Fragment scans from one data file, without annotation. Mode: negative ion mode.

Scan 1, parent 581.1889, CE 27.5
m/z | Int.
:-: | :-:
57.0333 | 8
59.0126 | 12
71.0127 | 11
75.0076 | 5
85.0284 | 72
89.0233 | 6
129.0186 | 9
135.0291 | 8
147.0292 | 5
191.0194 | 36
209.0301 | 100
283.1346 | 11
345.1714 | 7
371.1499 | 7

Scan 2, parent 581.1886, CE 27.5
m/z | Int.
:-: | :-:
59.0126 | 33
71.0127 | 28
85.0284 | 43
89.0233 | 28
93.0335 | 21
121.0287 | 100
125.0236 | 14
137.0238 | 30
191.0194 | 18
193.0504 | 12
209.0300 | 14
227.0713 | 26
293.0884 | 16
415.1254 | 13

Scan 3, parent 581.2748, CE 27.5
m/z | Int.
:-: | :-:
59.0126 | 48
61.9872 | 100
71.0126 | 14
75.0076 | 10
85.0285 | 19
89.0230 | 9
96.9591 | 25
101.0234 | 9
125.0238 | 11
137.0236 | 10
253.0935 | 24
291.1966 | 42
309.2074 | 66
581.2775 | 82

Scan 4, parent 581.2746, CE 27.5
m/z | Int.
:-: | :-:
59.0126 | 40
61.9871 | 85
71.0125 | 11
85.0284 | 17
96.9589 | 23
135.0444 | 15
137.0236 | 12
179.0336 | 12
197.1179 | 22
253.0925 | 24
309.2065 | 47
483.0412 | 11
521.3397 | 13
581.2748 | 100

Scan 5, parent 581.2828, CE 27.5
m/z | Int.
:-: | :-:
59.0127 | 17
71.0127 | 31
73.0283 | 10
83.0125 | 4
85.0284 | 11
89.0234 | 14
99.0076 | 6
101.0235 | 20
113.0235 | 10
125.0238 | 5
161.0450 | 7
389.2184 | 13
521.2614 | 100
522.2654 | 13

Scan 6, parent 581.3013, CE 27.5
m/z | Int.
:-: | :-:
71.0126 | 7
78.9848 | 6
79.9562 | 9
80.9641 | 66
94.9798 | 16
101.0236 | 3
122.9750 | 6
134.9751 | 5
148.9907 | 6
152.9858 | 8
164.9857 | 14
225.0075 | 20
281.2494 | 3
581.3010 | 100

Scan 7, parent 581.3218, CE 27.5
m/z | Int.
:-: | :-:
61.9871 | 100
279.2333 | 3
280.2367 | 4
281.2401 | 2
507.3185 | 2

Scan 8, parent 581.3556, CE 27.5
m/z | Int.
:-: | :-:
59.0126 | 53
61.9871 | 14
71.0127 | 36
75.0076 | 15
85.0284 | 47
87.0077 | 16
89.0233 | 15
101.0234 | 23
113.0236 | 14
135.0293 | 29
359.2808 | 35
445.1873 | 22
521.3342 | 100
522.3385 | 15

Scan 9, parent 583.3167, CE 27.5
m/z | Int.
:-: | :-:
71.0126 | 8
78.9848 | 7
79.9562 | 12
80.9640 | 73
87.0077 | 4
94.9797 | 17
106.9799 | 4
122.9749 | 4
134.9751 | 6
148.9908 | 6
152.9857 | 7
164.9857 | 13
225.0073 | 19
583.3164 | 100

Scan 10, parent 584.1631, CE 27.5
m/z | Int.
:-: | :-:
61.9871 | 100

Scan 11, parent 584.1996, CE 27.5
m/z | Int.
:-: | :-:
59.0126 | 14
61.9872 | 100
125.0238 | 5
330.1436 | 3
331.1464 | 2
332.1477 | 2

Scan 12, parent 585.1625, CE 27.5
m/z | Int.
:-: | :-:
55.0176 | 3
59.0126 | 13
73.0284 | 9
85.0285 | 2
119.0494 | 18
125.0238 | 4
131.0342 | 13
145.0286 | 5
149.0449 | 100
150.0484 | 3
163.0395 | 38
289.0725 | 3
295.0824 | 11
449.0870 | 3

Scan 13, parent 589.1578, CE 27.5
m/z | Int.
:-: | :-:
151.0031 | 25
178.9982 | 19
193.0140 | 24
249.0771 | 8
311.0207 | 13
341.0671 | 9
353.0672 | 10
355.0836 | 12
365.0672 | 9
383.0778 | 12
393.0624 | 14
397.0940 | 9
425.0888 | 54
589.1573 | 100

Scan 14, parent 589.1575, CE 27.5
m/z | Int.
:-: | :-:
59.0126 | 27
151.0031 | 8
152.0109 | 9
239.0349 | 6
256.0379 | 27
295.0252 | 14
311.0932 | 7
327.0517 | 18
339.0876 | 7
370.1063 | 11
411.0728 | 6
442.0913 | 7
443.0981 | 7
589.1569 | 100

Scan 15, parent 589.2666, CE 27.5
m/z | Int.
:-: | :-:
59.0126 | 9
75.0076 | 17
133.0288 | 31
135.0292 | 42
135.0445 | 17
161.0239 | 100
163.0396 | 5
179.0345 | 14
219.0298 | 18
279.0515 | 89
280.0547 | 5
293.2127 | 7
297.0623 | 6
309.2077 | 22

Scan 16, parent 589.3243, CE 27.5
m/z | Int.
:-: | :-:
72.9920 | 2
75.0076 | 100

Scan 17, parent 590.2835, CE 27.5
m/z | Int.
:-: | :-:
61.9872 | 100

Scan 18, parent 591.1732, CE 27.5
m/z | Int.
:-: | :-:
59.0126 | 5
107.0129 | 4
125.0237 | 5
151.0031 | 17
152.0110 | 8
164.0110 | 10
178.9982 | 18
193.0140 | 10
205.0139 | 6
208.0375 | 5
223.0613 | 14
359.1142 | 12
445.1142 | 10
591.1730 | 100

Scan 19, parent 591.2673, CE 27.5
m/z | Int.
:-: | :-:
59.0126 | 80
71.0127 | 73
73.0283 | 10
85.0284 | 14
89.0234 | 83
101.0234 | 69
113.0235 | 27
119.0342 | 33
125.0237 | 14
143.0346 | 12
161.0451 | 23
179.0557 | 100
221.0666 | 29
447.0935 | 9

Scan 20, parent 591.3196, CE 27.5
m/z | Int.
:-: | :-:
59.0126 | 38
71.0127 | 11
73.0283 | 7
391.2641 | 8
403.2654 | 20
421.2761 | 20
437.2705 | 13
439.2856 | 11
453.2666 | 13
483.2760 | 32
501.2867 | 100
502.2899 | 17
531.2919 | 61
532.2976 | 11

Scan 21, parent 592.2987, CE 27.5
m/z | Int.
:-: | :-:
61.9872 | 100
80.9641 | 2

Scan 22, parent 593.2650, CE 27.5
m/z | Int.
:-: | :-:
71.0127 | 6
78.9848 | 5
79.9563 | 33
80.9641 | 50
94.9799 | 11
122.9749 | 5
125.0237 | 4
134.9750 | 3
148.9908 | 4
152.9858 | 6
164.9859 | 10
225.0074 | 19
299.0451 | 4
593.2648 | 100

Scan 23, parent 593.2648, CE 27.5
m/z | Int.
:-: | :-:
71.0127 | 5
78.9848 | 5
79.9562 | 32
80.9641 | 50
85.0284 | 3
94.9798 | 11
122.9749 | 3
134.9750 | 4
148.9909 | 5
152.9856 | 5
164.9858 | 10
206.9970 | 3
225.0073 | 13
593.2641 | 100

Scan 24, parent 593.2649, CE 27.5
m/z | Int.
:-: | :-:
71.0127 | 6
78.9847 | 4
79.9562 | 31
80.9641 | 50
94.9798 | 12
122.9749 | 4
134.9751 | 4
148.9907 | 5
152.9856 | 5
164.9857 | 9
206.9966 | 4
225.0073 | 18
299.0444 | 4
593.2645 | 100

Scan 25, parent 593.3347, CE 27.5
m/z | Int.
:-: | :-:
59.0126 | 40
75.0076 | 5
119.0493 | 4
134.0367 | 8
135.0292 | 20
163.0395 | 6
193.0505 | 9
387.2721 | 4
405.2801 | 6
467.2795 | 4
469.2981 | 5
485.2908 | 9
533.3129 | 100
534.3167 | 18

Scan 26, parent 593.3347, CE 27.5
m/z | Int.
:-: | :-:
59.0126 | 35
73.0284 | 2
369.2592 | 3
387.2705 | 5
405.2808 | 6
423.2902 | 4
437.2691 | 4
455.2810 | 3
467.2810 | 4
469.2968 | 5
471.3127 | 4
485.2914 | 8
533.3130 | 100
534.3163 | 14

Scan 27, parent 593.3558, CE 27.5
m/z | Int.
:-: | :-:
59.0126 | 100
61.9871 | 10
71.0127 | 14
73.0283 | 4
85.0285 | 9
89.0233 | 4
101.0235 | 8
113.0236 | 8
125.0236 | 6
143.0344 | 4
345.3020 | 7
489.3443 | 47
490.3475 | 8
507.3550 | 16

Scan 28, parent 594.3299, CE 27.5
m/z | Int.
:-: | :-:
61.9871 | 100

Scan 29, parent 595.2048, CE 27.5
m/z | Int.
:-: | :-:
59.0126 | 34
61.9872 | 21
71.0127 | 20
73.0284 | 8
85.0285 | 10
89.0233 | 13
101.0235 | 15
103.0391 | 13
121.0287 | 100
125.0237 | 16
163.0608 | 16
227.0715 | 8
307.1041 | 14
429.1417 | 7

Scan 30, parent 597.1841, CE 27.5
m/z | Int.
:-: | :-:
59.0126 | 31
61.9871 | 18
71.0127 | 34
89.0234 | 24
96.9591 | 25
108.0207 | 19
109.0287 | 16
125.0237 | 26
152.0108 | 38
153.0188 | 18
243.0662 | 14
293.0882 | 16
429.1045 | 100
487.1053 | 13

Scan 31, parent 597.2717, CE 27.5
m/z | Int.
:-: | :-:
57.0333 | 11
83.0127 | 12
125.0237 | 84
137.0237 | 92
146.0367 | 38
165.0188 | 83
167.0345 | 26
174.0319 | 11
271.1345 | 63
289.1451 | 32
317.1402 | 11
455.1720 | 25
579.2611 | 11
597.2715 | 100

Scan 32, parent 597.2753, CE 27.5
m/z | Int.
:-: | :-:
59.0126 | 1
61.9871 | 1
71.0127 | 1
79.9562 | 3
85.0282 | 1
95.9514 | 1
96.9591 | 7
151.0030 | 1
319.1223 | 2
341.0676 | 1
409.1700 | 1
423.1838 | 2
567.2677 | 2
597.2750 | 100

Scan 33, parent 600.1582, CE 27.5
m/z | Int.
:-: | :-:
61.9871 | 100
243.0664 | 8
537.1626 | 3

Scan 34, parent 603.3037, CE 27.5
m/z | Int.
:-: | :-:
59.0126 | 100
71.0127 | 73
73.0284 | 22
85.0284 | 45
87.0077 | 29
89.0234 | 41
101.0234 | 62
113.0235 | 34
125.0236 | 23
143.0343 | 32
161.0449 | 48
179.0556 | 26
237.1862 | 26
561.2924 | 26

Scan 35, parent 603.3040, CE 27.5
m/z | Int.
:-: | :-:
59.0125 | 2
60.9919 | 17
78.9579 | 2
87.0078 | 4
88.0030 | 7
88.9870 | 100
89.0234 | 56
152.9951 | 2
171.1028 | 2

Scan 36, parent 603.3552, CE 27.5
m/z | Int.
:-: | :-:
59.0126 | 100

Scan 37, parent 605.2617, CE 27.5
m/z | Int.
:-: | :-:
59.0127 | 9
75.0076 | 49
89.0234 | 9
133.0289 | 8
135.0293 | 99
160.0160 | 12
161.0240 | 28
179.0345 | 8
279.0516 | 19
325.1455 | 6
343.1556 | 19
425.2334 | 13
469.2242 | 100
470.2275 | 15

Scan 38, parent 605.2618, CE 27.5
m/z | Int.
:-: | :-:
59.0126 | 12
75.0076 | 35
89.0234 | 7
96.9591 | 19
135.0292 | 70
172.0525 | 11
185.0604 | 7
213.0557 | 10
227.0350 | 8
283.1345 | 41
301.1452 | 15
443.2445 | 17
469.2240 | 100
470.2272 | 15

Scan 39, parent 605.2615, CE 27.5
m/z | Int.
:-: | :-:
61.9871 | 21
75.0076 | 29
133.0287 | 63
134.0367 | 35
135.0289 | 100
135.0442 | 56
177.0188 | 29
178.0267 | 33
179.0346 | 35
291.1969 | 19
309.2075 | 60
443.2441 | 48
469.2243 | 54
605.2603 | 23

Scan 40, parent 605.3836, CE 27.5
m/z | Int.
:-: | :-:
60.9919 | 3
88.0029 | 3
88.9870 | 20
89.0232 | 2
93.0334 | 4
165.1279 | 29
244.1086 | 7
247.2071 | 16
273.1867 | 7
291.1972 | 100
292.2006 | 7
313.1790 | 28
314.1840 | 2
605.3836 | 47

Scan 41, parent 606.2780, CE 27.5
m/z | Int.
:-: | :-:
61.9872 | 100

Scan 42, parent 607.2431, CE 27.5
m/z | Int.
:-: | :-:
61.9871 | 29
71.0127 | 9
78.9579 | 9
78.9848 | 5
79.9562 | 14
80.9641 | 59
94.9798 | 14
134.9751 | 4
148.9908 | 5
152.9953 | 10
164.9858 | 11
225.0074 | 14
291.1973 | 7
607.2452 | 100

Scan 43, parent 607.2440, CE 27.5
m/z | Int.
:-: | :-:
61.9871 | 9
71.0127 | 9
78.9847 | 7
79.9562 | 16
80.9641 | 71
94.9798 | 17
122.9749 | 6
125.0235 | 5
134.9750 | 5
148.9908 | 6
152.9854 | 8
164.9857 | 13
225.0074 | 18
607.2441 | 100

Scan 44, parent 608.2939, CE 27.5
m/z | Int.
:-: | :-:
61.9872 | 100

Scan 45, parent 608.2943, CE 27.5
m/z | Int.
:-: | :-:
61.9872 | 100
80.9641 | 6

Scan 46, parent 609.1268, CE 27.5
m/z | Int.
:-: | :-:
107.0130 | 14
151.0031 | 60
169.0139 | 9
178.9982 | 61
223.0611 | 11
271.0254 | 14
283.0624 | 9
300.0279 | 17
301.0356 | 13
317.0309 | 7
369.0256 | 10
463.0679 | 100
464.0722 | 11
609.1283 | 76

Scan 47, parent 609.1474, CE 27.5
m/z | Int.
:-: | :-:
75.0076 | 22
109.0286 | 3
125.0236 | 9
134.0368 | 6
135.0292 | 100
137.0237 | 4
149.0239 | 4
161.0240 | 6
177.0191 | 11
179.0350 | 7
193.0143 | 4
193.0500 | 7
297.0624 | 21
609.1413 | 4

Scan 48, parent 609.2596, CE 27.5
m/z | Int.
:-: | :-:
61.9872 | 49
71.0126 | 8
78.9579 | 9
79.9563 | 12
80.9641 | 50
88.9870 | 5
94.9797 | 13
125.0236 | 5
152.9964 | 7
164.9859 | 10
225.0075 | 17
271.0250 | 7
300.0283 | 10
609.2595 | 100

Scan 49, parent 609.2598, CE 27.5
m/z | Int.
:-: | :-:
61.9872 | 4
71.0126 | 8
78.9848 | 6
79.9562 | 9
80.9641 | 64
94.9798 | 15
122.9748 | 5
125.0235 | 4
134.9750 | 5
148.9908 | 6
152.9857 | 8
164.9858 | 11
225.0075 | 21
609.2594 | 100

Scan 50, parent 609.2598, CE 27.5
m/z | Int.
:-: | :-:
71.0127 | 7
78.9849 | 6
79.9562 | 14
80.9641 | 68
85.0285 | 3
94.9798 | 16
122.9751 | 5
125.0236 | 4
134.9752 | 5
148.9909 | 6
152.9858 | 7
164.9858 | 14
225.0075 | 22
609.2596 | 100

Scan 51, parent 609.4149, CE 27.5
m/z | Int.
:-: | :-:
95.0492 | 29
195.1387 | 9
223.1341 | 8
246.1238 | 13
275.2023 | 4
278.1141 | 66
279.1176 | 4
293.2130 | 100
294.2164 | 10
315.1947 | 32
316.1976 | 2
609.4149 | 19

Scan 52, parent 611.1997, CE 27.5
m/z | Int.
:-: | :-:
59.0127 | 100
71.0127 | 90
88.9870 | 61
89.0234 | 88
93.0336 | 89
101.0235 | 58
113.0236 | 37
119.0342 | 43
121.0288 | 68
125.0238 | 47
137.0239 | 95
227.0714 | 55
323.0993 | 68
443.1208 | 40

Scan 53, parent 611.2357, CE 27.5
m/z | Int.
:-: | :-:
59.0126 | 100
75.0076 | 3
135.0293 | 7
151.0031 | 5
178.9983 | 2
301.0325 | 2
302.0347 | 2
329.1029 | 2
341.1039 | 3
344.1271 | 4
359.1508 | 17
371.1505 | 11
471.0578 | 3
471.5583 | 2

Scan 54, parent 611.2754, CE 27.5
m/z | Int.
:-: | :-:
78.9579 | 5
79.9561 | 2
96.9591 | 100

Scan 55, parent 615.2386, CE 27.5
m/z | Int.
:-: | :-:
57.0335 | 14
125.0237 | 79
137.0238 | 87
146.0366 | 35
159.0448 | 14
165.0189 | 100
167.0345 | 24
269.1187 | 15
271.1342 | 25
289.1451 | 18
411.2204 | 14
413.2348 | 46
561.2506 | 21
579.2610 | 69

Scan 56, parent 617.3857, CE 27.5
m/z | Int.
:-: | :-:
117.0337 | 27
119.0493 | 16
121.0287 | 2
145.0288 | 100
146.0323 | 5
497.3282 | 2
617.3856 | 90

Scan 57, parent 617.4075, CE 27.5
m/z | Int.
:-: | :-:
127.0757 | 9
145.0288 | 13
185.1184 | 10
197.1180 | 17
209.1182 | 83
289.1824 | 10
291.1973 | 32
307.1922 | 100
308.1960 | 7
309.2076 | 71
310.2101 | 8
325.2027 | 89
581.3861 | 13
599.3964 | 9

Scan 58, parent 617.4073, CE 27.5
m/z | Int.
:-: | :-:
117.0337 | 28
119.0493 | 9
145.0288 | 100
146.0323 | 6
153.0913 | 4
171.1024 | 6
191.1444 | 4
245.1913 | 8
289.1814 | 25
291.1968 | 12
307.1919 | 39
309.2076 | 34
310.2108 | 4
325.2026 | 13

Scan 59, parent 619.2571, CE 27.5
m/z | Int.
:-: | :-:
415.1581 | 2
416.1645 | 11
459.1834 | 100
460.1874 | 16
473.1987 | 16
474.2057 | 7
503.1747 | 4
518.1969 | 52
519.2004 | 9
532.2120 | 8
533.2203 | 93
534.2239 | 15
587.2319 | 7
619.2570 | 91

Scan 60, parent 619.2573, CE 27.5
m/z | Int.
:-: | :-:
78.9579 | 6
255.2332 | 7
416.1641 | 10
459.1832 | 100
460.1883 | 15
473.2019 | 17
474.2073 | 6
518.1967 | 37
519.1984 | 7
532.2111 | 7
533.2203 | 88
534.2241 | 11
587.2337 | 6
619.2571 | 92

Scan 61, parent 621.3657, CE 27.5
m/z | Int.
:-: | :-:
59.0126 | 100
71.0126 | 5
71.0491 | 4
85.0284 | 2
96.9592 | 10
98.9550 | 2
101.0234 | 3
407.2974 | 2
435.2920 | 4
453.3023 | 7
561.3445 | 79
562.3477 | 13

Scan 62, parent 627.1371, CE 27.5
m/z | Int.
:-: | :-:
135.0444 | 10
151.0031 | 27
178.9984 | 15
243.0303 | 7
255.0303 | 19
271.0253 | 37
300.0281 | 85
301.0357 | 100
447.0941 | 91
448.0975 | 10
463.0692 | 19
465.1233 | 8
481.0786 | 21
627.1370 | 32

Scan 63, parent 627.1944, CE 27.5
m/z | Int.
:-: | :-:
59.0126 | 35
91.0179 | 31
109.0285 | 33
135.0080 | 100
136.0110 | 4
137.0235 | 4
153.0187 | 92
154.0220 | 3
177.0190 | 4
243.0666 | 10
297.0620 | 56
298.0662 | 4
405.1198 | 65
406.1241 | 7

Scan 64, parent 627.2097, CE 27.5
m/z | Int.
:-: | :-:
65.0021 | 2
107.0129 | 5
125.0237 | 3
151.0031 | 17
176.0111 | 3
178.9982 | 13
192.0061 | 5
256.0378 | 4
284.0331 | 2
425.1613 | 10
463.1405 | 3
481.1512 | 100
482.1546 | 12
523.1610 | 3

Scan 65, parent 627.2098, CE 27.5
m/z | Int.
:-: | :-:
107.0129 | 5
108.0209 | 3
125.0236 | 4
151.0031 | 16
152.0110 | 5
178.9982 | 13
192.0060 | 5
256.0379 | 4
284.0336 | 2
425.1613 | 10
463.1411 | 3
481.1511 | 100
482.1545 | 12
523.1600 | 3

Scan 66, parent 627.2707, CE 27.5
m/z | Int.
:-: | :-:
59.0126 | 3
71.0126 | 7
78.9847 | 4
79.9562 | 13
80.9641 | 50
94.9797 | 11
122.9749 | 4
125.0236 | 4
148.9906 | 5
152.9855 | 7
164.9858 | 11
206.9969 | 4
225.0075 | 22
627.2692 | 100

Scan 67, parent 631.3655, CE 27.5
m/z | Int.
:-: | :-:
117.0338 | 26
119.0494 | 9
145.0289 | 100
146.0323 | 5
631.3652 | 67

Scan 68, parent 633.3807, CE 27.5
m/z | Int.
:-: | :-:
117.0337 | 27
119.0494 | 16
145.0289 | 100
146.0323 | 5
469.3334 | 2
633.3807 | 93

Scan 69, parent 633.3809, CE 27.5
m/z | Int.
:-: | :-:
116.9278 | 2
117.0338 | 26
119.0494 | 9
145.0289 | 100
146.0323 | 5
633.3807 | 64

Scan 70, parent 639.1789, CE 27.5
m/z | Int.
:-: | :-:
59.0126 | 3
75.0076 | 21
89.0234 | 4
135.0292 | 100
136.0322 | 2
161.0240 | 3
179.0346 | 4
297.0619 | 24
298.0652 | 2

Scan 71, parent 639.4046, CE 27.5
m/z | Int.
:-: | :-:
59.0126 | 14
61.9871 | 14
70.0710 | 21
70.0746 | 53
78.9578 | 10
171.1025 | 15
209.1187 | 12
211.1348 | 16
342.2379 | 14
400.1963 | 14
447.0933 | 20
543.5660 | 13
618.3181 | 15
639.4042 | 100

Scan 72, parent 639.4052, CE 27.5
m/z | Int.
:-: | :-:
61.9871 | 43
62.9642 | 19
73.1070 | 21
78.9581 | 30
90.0628 | 20
116.0385 | 23
118.0016 | 18
119.8690 | 22
209.1189 | 27
277.2169 | 32
335.9879 | 21
349.0214 | 24
639.4030 | 100

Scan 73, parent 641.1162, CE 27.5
m/z | Int.
:-: | :-:
137.0238 | 10
225.0196 | 8
269.0096 | 49
283.0255 | 19
289.0730 | 10
389.0309 | 41
434.0285 | 66
435.0353 | 37
449.0519 | 15
494.0497 | 13
531.1150 | 11
581.0948 | 100
582.0990 | 12
641.1154 | 82

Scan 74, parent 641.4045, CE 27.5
m/z | Int.
:-: | :-:
93.0322 | 3
163.1120 | 3
165.1276 | 4
207.1001 | 3
211.1337 | 36
247.2070 | 5
248.1031 | 4
291.1970 | 33
309.2076 | 51
310.2105 | 4
313.1788 | 25
331.1896 | 100
332.1931 | 9
641.4038 | 9

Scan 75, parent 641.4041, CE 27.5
m/z | Int.
:-: | :-:
69.0334 | 4
97.0285 | 28
210.0146 | 5
211.1338 | 20
219.0641 | 4
261.1113 | 32
262.1189 | 70
263.1224 | 4
291.1960 | 4
294.1093 | 8
309.2078 | 12
331.1896 | 100
332.1933 | 8
572.3223 | 3

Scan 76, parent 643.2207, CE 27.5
m/z | Int.
:-: | :-:
71.0126 | 10
79.9562 | 13
80.9641 | 65
94.9798 | 16
122.9749 | 6
152.9855 | 8
164.9858 | 11
197.1180 | 56
209.1181 | 89
225.0074 | 23
227.1287 | 13
253.0932 | 7
607.2429 | 6
643.2206 | 100

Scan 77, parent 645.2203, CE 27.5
m/z | Int.
:-: | :-:
107.0130 | 14
125.0237 | 18
151.0030 | 58
151.0393 | 18
178.9982 | 55
193.0138 | 10
259.0251 | 17
455.1727 | 24
481.1512 | 67
482.1543 | 10
483.2040 | 10
499.1619 | 100
500.1663 | 13
645.2196 | 78

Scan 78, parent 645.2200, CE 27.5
m/z | Int.
:-: | :-:
107.0129 | 10
125.0236 | 12
151.0031 | 36
178.9982 | 34
259.0251 | 9
287.0203 | 13
288.0279 | 10
298.0126 | 13
316.0229 | 13
453.1563 | 26
481.1513 | 100
482.1549 | 16
499.1620 | 62
500.1652 | 8

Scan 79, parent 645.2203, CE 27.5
m/z | Int.
:-: | :-:
59.0126 | 7
125.0236 | 39
151.0031 | 18
152.0108 | 15
178.9981 | 22
193.0137 | 5
269.0459 | 22
409.1662 | 13
427.1770 | 42
455.1274 | 12
481.1513 | 19
499.1618 | 100
500.1654 | 13
645.2194 | 13

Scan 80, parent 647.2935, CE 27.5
m/z | Int.
:-: | :-:
59.0126 | 100
71.0127 | 68
85.0284 | 39
87.0077 | 30
89.0234 | 35
101.0235 | 55
113.0236 | 29
125.0238 | 26
143.0343 | 38
161.0450 | 44
179.0562 | 24
237.1862 | 23
306.0771 | 35
561.2926 | 33

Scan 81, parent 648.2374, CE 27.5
m/z | Int.
:-: | :-:
58.0285 | 5
74.0236 | 12
99.0554 | 8
128.0346 | 28
143.0456 | 37
160.0069 | 11
177.0336 | 4
179.0457 | 8
210.0883 | 8
254.0790 | 8
272.0892 | 15
288.0664 | 6
306.0771 | 100
307.0801 | 5

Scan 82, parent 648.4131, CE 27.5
m/z | Int.
:-: | :-:
61.9872 | 100

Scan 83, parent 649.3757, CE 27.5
m/z | Int.
:-: | :-:
133.0288 | 28
135.0444 | 4
161.0238 | 100
162.0273 | 4
179.0341 | 2
649.3759 | 75

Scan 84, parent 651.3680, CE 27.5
m/z | Int.
:-: | :-:
125.0964 | 5
153.0912 | 5
163.1122 | 5
171.1022 | 7
185.1180 | 6
191.1441 | 7
207.1034 | 4
225.1132 | 4
245.1912 | 19
289.1815 | 71
290.1855 | 5
307.1921 | 100
308.1954 | 8
325.2027 | 26

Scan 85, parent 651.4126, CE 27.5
m/z | Int.
:-: | :-:
59.0126 | 15
71.0126 | 16
89.0234 | 21
101.0234 | 7
113.0237 | 3
119.0341 | 4
143.0343 | 2
161.0448 | 3
179.0555 | 14
471.3487 | 100
472.3522 | 16
553.3564 | 4

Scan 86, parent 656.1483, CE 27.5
m/z | Int.
:-: | :-:
61.9871 | 26
151.0029 | 19
178.9982 | 21
227.0348 | 25
229.0507 | 10
255.0302 | 49
256.0357 | 7
284.0331 | 62
285.0407 | 82
317.0304 | 12
479.0621 | 11
547.1096 | 9
593.1522 | 100
594.1548 | 18

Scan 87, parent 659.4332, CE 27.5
m/z | Int.
:-: | :-:
59.0126 | 100
78.9583 | 2

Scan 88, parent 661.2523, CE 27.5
m/z | Int.
:-: | :-:
57.0334 | 10
59.0126 | 8
81.0334 | 7
83.0127 | 12
123.0443 | 35
125.0236 | 94
151.0030 | 6
166.0268 | 6
167.0344 | 79
179.0344 | 6
373.1657 | 8
499.1982 | 100
500.2018 | 15
661.2499 | 11

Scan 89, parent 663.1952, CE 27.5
m/z | Int.
:-: | :-:
59.0126 | 36
71.0127 | 2
89.0233 | 2
99.0806 | 15
127.0757 | 12
145.0864 | 100
146.0894 | 3
187.0973 | 49
188.1009 | 2
285.0410 | 3
431.0991 | 3
471.3115 | 2

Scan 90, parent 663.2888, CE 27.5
m/z | Int.
:-: | :-:
59.0126 | 100
71.0127 | 72
73.0284 | 25
85.0284 | 18
89.0234 | 47
101.0235 | 40
113.0236 | 43
119.0342 | 22
143.0345 | 8
161.0449 | 13
179.0557 | 18
559.2766 | 41
577.2875 | 43
619.2991 | 9

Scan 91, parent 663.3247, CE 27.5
m/z | Int.
:-: | :-:
59.0126 | 100
71.0127 | 61
85.0285 | 48
87.0077 | 30
89.0234 | 34
101.0234 | 53
113.0237 | 30
125.0236 | 25
143.0345 | 42
145.0289 | 23
161.0450 | 44
179.0559 | 28
237.1862 | 21
561.2923 | 39
